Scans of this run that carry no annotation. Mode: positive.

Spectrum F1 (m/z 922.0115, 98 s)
{(677.958 3), (789.972 6), (922.011 100)}

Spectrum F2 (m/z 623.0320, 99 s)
{(125.994 4), (269.936 6), (287.950 6), (289.942 7), (329.956 4), (331.955 15), (351.959 7), (353.955 6), (391.970 4), (393.967 20), (395.964 5), (413.976 11), (415.970 14), (455.986 19), (457.983 7), (475.993 21), (477.990 40), (540.007 100), (541.012 14), (558.017 28), (623.034 95)}

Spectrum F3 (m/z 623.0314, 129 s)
{(125.990 5), (289.944 11), (290.923 5), (291.934 4), (311.944 5), (331.953 14), (351.961 11), (353.959 4), (373.966 6), (393.967 25), (395.969 4), (413.971 13), (415.976 16), (455.985 20), (457.983 7), (475.991 24), (477.990 42), (478.990 7), (540.006 100), (541.007 12), (558.017 36), (559.022 5), (623.030 100)}

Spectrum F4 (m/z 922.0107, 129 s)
{(303.165 5), (677.973 6), (789.999 4), (922.013 100)}

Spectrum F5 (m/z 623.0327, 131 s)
{(125.994 4), (204.974 4), (289.948 8), (290.926 5), (292.922 4), (331.955 11), (333.949 5), (351.958 7), (353.952 5), (393.970 20), (413.977 14), (415.973 14), (416.960 4), (455.989 20), (457.980 6), (475.991 21), (477.927 6), (477.991 41), (478.982 4), (540.006 95), (541.009 11), (558.016 39), (559.021 4), (623.035 100)}

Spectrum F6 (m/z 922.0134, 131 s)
{(565.974 4), (622.017 5), (643.882 3), (789.989 7), (922.017 100)}

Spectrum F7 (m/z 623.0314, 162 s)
{(204.973 5), (245.939 4), (247.933 4), (269.936 4), (274.933 4), (287.946 4), (289.942 5), (290.924 4), (309.950 4), (331.956 12), (333.950 5), (351.958 9), (373.970 4), (393.968 23), (395.965 4), (413.975 13), (415.973 16), (416.955 4), (455.987 17), (457.985 7), (475.994 24), (477.987 36), (478.981 5), (540.006 96), (541.011 13), (558.017 30), (559.020 5), (623.033 100)}

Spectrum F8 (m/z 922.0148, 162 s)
{(301.038 8), (301.074 18), (301.142 6), (303.072 3), (305.117 5), (421.238 3), (677.961 3), (789.993 5), (922.017 100)}

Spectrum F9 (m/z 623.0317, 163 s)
{(125.991 4), (269.941 5), (287.947 6), (289.939 6), (291.942 5), (331.954 10), (333.945 4), (351.959 9), (353.954 5), (393.970 19), (395.967 4), (413.978 15), (415.969 13), (455.983 17), (457.986 6), (475.991 21), (477.990 38), (478.986 6), (540.007 100), (541.010 15), (558.018 35), (623.032 95)}

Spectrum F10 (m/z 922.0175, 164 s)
{(301.079 12), (301.144 4), (789.983 3), (922.012 100)}

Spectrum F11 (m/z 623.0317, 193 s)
{(247.934 5), (269.938 4), (287.946 5), (289.942 7), (290.927 4), (329.952 5), (331.956 8), (333.944 4), (351.959 7), (353.949 6), (373.969 5), (393.972 24), (395.964 5), (411.979 4), (413.976 14), (415.966 12), (455.988 18), (457.984 5), (475.993 23), (477.989 44), (478.985 5), (540.006 100), (541.010 12), (558.016 35), (559.025 5), (623.031 96)}

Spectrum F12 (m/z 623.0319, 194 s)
{(125.995 5), (287.938 5), (289.947 6), (290.925 5), (291.937 5), (331.953 13), (351.961 6), (353.948 4), (393.966 23), (395.966 5), (413.977 14), (415.969 14), (455.987 19), (457.982 9), (475.989 19), (477.988 30), (540.006 100), (541.008 10), (558.017 35), (623.031 95)}

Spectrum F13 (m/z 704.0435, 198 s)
{(534.009 6), (602.010 13), (622.034 5), (643.892 6), (644.009 100), (645.018 13)}

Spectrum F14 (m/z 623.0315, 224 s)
{(269.938 5), (289.939 6), (290.923 5), (291.941 5), (329.956 6), (331.952 13), (333.945 4), (351.961 10), (352.943 4), (353.958 5), (373.958 5), (393.968 23), (413.979 17), (415.973 14), (455.987 20), (457.984 9), (475.992 21), (477.988 40), (478.973 5), (540.005 98), (541.007 11), (558.016 30), (623.031 100)}

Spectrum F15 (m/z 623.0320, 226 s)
{(269.936 4), (289.941 8), (290.926 4), (291.941 5), (329.957 3), (331.952 9), (349.967 3), (351.960 8), (353.954 4), (373.964 5), (393.971 16), (413.976 12), (415.966 11), (416.954 4), (455.988 16), (457.982 6), (475.993 18), (477.990 35), (478.994 3), (540.006 82), (541.013 12), (558.014 28), (623.032 100)}

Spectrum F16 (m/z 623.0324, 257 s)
{(204.975 4), (289.949 8), (290.929 6), (309.952 4), (331.954 14), (351.962 12), (353.960 6), (373.965 4), (393.970 22), (413.979 17), (415.979 15), (455.988 24), (457.982 7), (475.995 25), (477.990 33), (478.982 6), (540.004 98), (541.007 13), (558.016 33), (623.033 100)}

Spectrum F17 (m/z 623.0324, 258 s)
{(125.991 4), (287.942 4), (289.946 6), (291.944 4), (331.953 12), (349.959 4), (351.963 8), (353.952 7), (393.970 21), (413.977 13), (415.975 14), (455.987 23), (457.981 7), (475.995 26), (477.989 41), (478.986 5), (540.006 99), (541.009 15), (558.018 32), (559.023 5), (623.030 100)}

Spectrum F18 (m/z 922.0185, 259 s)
{(301.155 7), (411.026 4), (637.537 4), (769.142 5), (790.977 6), (922.012 100)}

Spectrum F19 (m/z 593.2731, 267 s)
{(142.938 8), (147.121 2), (149.011 2), (348.869 2), (393.196 2), (447.272 2), (473.317 3), (575.277 2), (587.245 2), (591.248 2), (593.274 100)}

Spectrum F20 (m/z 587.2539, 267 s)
{(252.077 3), (491.324 12), (511.200 6), (529.198 4), (533.235 4), (569.244 14), (570.249 4), (587.252 100)}

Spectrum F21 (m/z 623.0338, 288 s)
{(289.944 11), (290.929 7), (291.938 4), (329.956 4), (331.955 13), (333.953 6), (351.953 7), (353.956 5), (373.962 5), (393.970 21), (395.967 4), (413.975 14), (415.971 14), (455.987 19), (457.983 7), (475.994 24), (477.988 37), (478.995 5), (494.008 4), (539.880 4), (540.007 100), (541.006 11), (558.017 35), (623.032 90)}

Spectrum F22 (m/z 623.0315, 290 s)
{(125.991 6), (287.945 6), (289.945 6), (290.929 5), (291.940 5), (331.952 14), (333.943 6), (349.961 5), (351.956 10), (352.941 5), (353.952 7), (373.959 5), (393.972 27), (395.964 7), (413.977 15), (415.972 13), (455.921 4), (455.987 24), (457.979 7), (475.992 22), (477.988 42), (478.987 6), (540.004 99), (541.017 12), (558.019 38), (559.022 6), (623.032 100)}

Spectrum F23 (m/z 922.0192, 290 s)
{(173.081 5), (217.081 4), (301.140 8), (789.998 5), (922.015 100)}

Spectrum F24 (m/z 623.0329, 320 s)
{(269.940 6), (287.947 4), (289.943 7), (291.938 5), (331.947 8), (333.949 5), (351.961 9), (353.961 5), (393.969 23), (395.964 5), (413.973 15), (415.977 13), (416.964 5), (455.984 23), (457.982 8), (475.995 21), (477.987 30), (478.976 6), (540.008 100), (541.010 15), (558.021 32), (559.021 4), (623.033 84)}

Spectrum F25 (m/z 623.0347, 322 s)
{(125.992 5), (269.938 5), (287.948 6), (289.938 7), (291.941 8), (329.961 5), (331.951 12), (351.962 7), (352.945 5), (354.938 5), (373.974 4), (393.972 31), (395.961 6), (413.977 15), (415.969 14), (416.962 4), (455.986 27), (475.996 20), (477.990 44), (478.980 4), (540.006 100), (541.017 11), (558.017 31), (623.033 96)}

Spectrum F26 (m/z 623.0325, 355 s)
{(267.948 4), (287.949 6), (289.942 6), (290.920 5), (291.940 6), (329.956 4), (331.954 13), (333.950 5), (351.958 10), (371.966 5), (391.962 4), (393.973 25), (395.972 7), (413.975 18), (414.971 4), (415.971 12), (455.988 25), (457.985 9), (475.994 23), (477.913 5), (477.985 38), (539.907 6), (540.006 100), (541.003 9), (558.017 33), (623.034 96)}

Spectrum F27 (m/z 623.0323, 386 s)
{(269.934 6), (287.946 5), (289.944 8), (291.941 5), (329.956 6), (331.954 18), (333.954 5), (351.961 8), (353.956 5), (373.966 7), (391.965 5), (393.973 30), (395.967 6), (411.983 5), (413.973 17), (415.968 15), (416.961 5), (455.934 5), (455.987 23), (457.971 8), (475.992 22), (477.991 43), (478.989 8), (540.005 100), (541.015 10), (558.015 29), (559.017 5), (623.032 95)}

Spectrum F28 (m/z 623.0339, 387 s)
{(204.975 4), (247.932 5), (274.934 4), (287.947 6), (289.945 8), (290.925 7), (291.943 5), (331.949 11), (333.946 5), (349.970 5), (351.957 9), (373.967 4), (391.968 4), (393.975 27), (413.969 10), (415.968 17), (455.989 24), (457.979 6), (475.995 20), (477.990 36), (478.979 9), (540.006 100), (541.009 12), (558.015 35), (623.033 90)}

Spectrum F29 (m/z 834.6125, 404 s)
{(125.003 6), (135.004 14), (146.983 35), (175.035 8), (184.045 6), (184.072 100), (235.987 6), (314.986 6), (410.885 5), (411.190 5), (420.881 6), (629.556 12), (630.525 10), (649.483 9), (649.523 11), (650.476 6), (651.482 7), (651.546 17), (652.466 6), (652.543 19), (653.585 6), (747.498 7), (759.740 6), (773.509 6), (775.459 5), (775.513 9), (776.507 9), (809.606 6)}

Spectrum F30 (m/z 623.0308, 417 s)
{(204.973 6), (287.941 5), (289.943 9), (290.927 5), (291.942 5), (292.931 5), (309.959 4), (311.949 4), (331.951 12), (351.954 10), (373.962 5), (393.971 22), (395.960 6), (413.971 19), (415.971 17), (455.988 27), (457.973 7), (475.992 26), (477.924 7), (477.988 44), (478.976 8), (519.999 4), (540.004 100), (541.016 11), (557.943 5), (558.015 35), (558.995 6), (623.032 93)}

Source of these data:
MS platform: maXis
Sample: method: positive mode LC-MS/MS, maXis; run type: blank
Study: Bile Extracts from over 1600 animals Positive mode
